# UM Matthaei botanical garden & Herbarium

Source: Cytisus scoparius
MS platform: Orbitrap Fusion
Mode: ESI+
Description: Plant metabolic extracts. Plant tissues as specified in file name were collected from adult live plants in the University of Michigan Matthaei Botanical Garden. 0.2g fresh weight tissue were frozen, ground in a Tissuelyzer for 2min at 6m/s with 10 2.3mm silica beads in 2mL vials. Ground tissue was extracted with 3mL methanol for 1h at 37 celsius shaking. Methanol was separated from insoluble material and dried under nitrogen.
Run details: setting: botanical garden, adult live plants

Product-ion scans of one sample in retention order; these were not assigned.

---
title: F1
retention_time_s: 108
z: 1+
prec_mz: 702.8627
ms2:
  90.977: 6
  158.964: 14
  226.951: 100
  294.939: 6
  362.926: 18
  430.914: 4

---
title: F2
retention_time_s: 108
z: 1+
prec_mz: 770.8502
ms2:
  90.977: 7
  158.964: 12
  226.951: 100
  242.926: 3
  294.939: 6
  362.926: 29
  430.915: 12

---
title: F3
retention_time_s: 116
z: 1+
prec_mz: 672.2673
ms2:
  67.971: 6
  69.887: 5
  137.060: 35
  164.070: 14
  246.782: 8
  297.112: 8
  311.129: 12
  312.122: 9
  314.139: 100
  451.174: 16
  480.199: 15
  510.213: 17
  672.270: 64

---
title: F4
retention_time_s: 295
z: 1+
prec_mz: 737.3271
ms2:
  233.201: 4
  293.222: 9
  308.968: 2
  335.233: 3
  359.874: 3
  365.243: 24
  395.252: 16
  428.357: 3
  553.888: 3
  575.188: 3
  601.308: 3
  682.109: 3
  737.329: 100

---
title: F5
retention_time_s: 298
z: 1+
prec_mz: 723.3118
ms2:
  90.978: 4
  98.097: 4
  137.060: 6
  209.080: 5
  233.201: 7
  317.136: 4
  319.128: 4
  365.244: 13
  395.254: 14
  712.573: 4
  723.314: 100

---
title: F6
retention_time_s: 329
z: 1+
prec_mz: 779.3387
ms2:
  69.899: 3
  98.097: 7
  116.137: 3
  123.868: 3
  137.060: 4
  167.070: 7
  233.201: 13
  293.222: 14
  365.244: 4
  395.254: 6
  437.265: 6
  601.883: 4
  719.314: 4
  779.338: 100

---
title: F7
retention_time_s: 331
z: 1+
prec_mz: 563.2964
ms2:
  82.908: 1
  148.129: 1
  149.884: 1
  290.219: 1
  301.070: 1
  329.065: 2
  335.090: 5
  365.102: 4
  367.118: 2
  401.124: 14
  401.243: 45
  549.036: 1
  563.296: 100

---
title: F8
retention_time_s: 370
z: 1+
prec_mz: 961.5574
ms2:
  115.087: 39
  186.124: 6
  202.082: 7
  284.259: 6
  312.253: 6
  325.112: 8
  336.942: 9
  336.977: 10
  343.126: 9
  360.150: 13
  378.162: 6
  443.186: 6
  444.172: 9
  497.367: 8
  518.222: 8
  536.231: 100
  536.312: 7
  633.279: 6
  650.313: 20
  746.098: 8
  886.515: 7
  961.559: 79

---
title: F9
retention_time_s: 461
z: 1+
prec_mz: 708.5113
ms2:
  57.071: 3
  439.203: 11
  495.266: 92
  551.328: 100
  607.391: 90
  663.453: 61

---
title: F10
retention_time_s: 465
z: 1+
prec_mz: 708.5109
ms2:
  57.071: 2
  439.202: 12
  495.266: 92
  551.328: 100
  607.391: 95
  663.453: 61

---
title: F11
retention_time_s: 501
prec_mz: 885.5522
ms2:
  547.234: 71
  575.229: 2
  579.260: 9
  606.247: 21
  607.255: 100
  857.557: 11
  885.547: 66

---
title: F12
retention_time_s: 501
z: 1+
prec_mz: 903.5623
ms2:
  503.246: 17
  520.242: 3
  521.256: 11
  531.237: 3
  537.250: 40
  538.257: 42
  547.234: 10
  565.244: 43
  566.245: 4
  575.255: 3
  581.277: 14
  591.260: 12
  593.243: 3
  597.265: 3
  606.247: 10
  607.255: 34
  608.256: 3
  609.268: 6
  624.255: 14
  625.265: 100
  885.552: 21
  903.555: 56

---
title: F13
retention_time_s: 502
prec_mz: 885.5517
ms2:
  547.234: 68
  579.260: 8
  606.247: 19
  607.255: 100
  857.556: 10
  885.545: 64
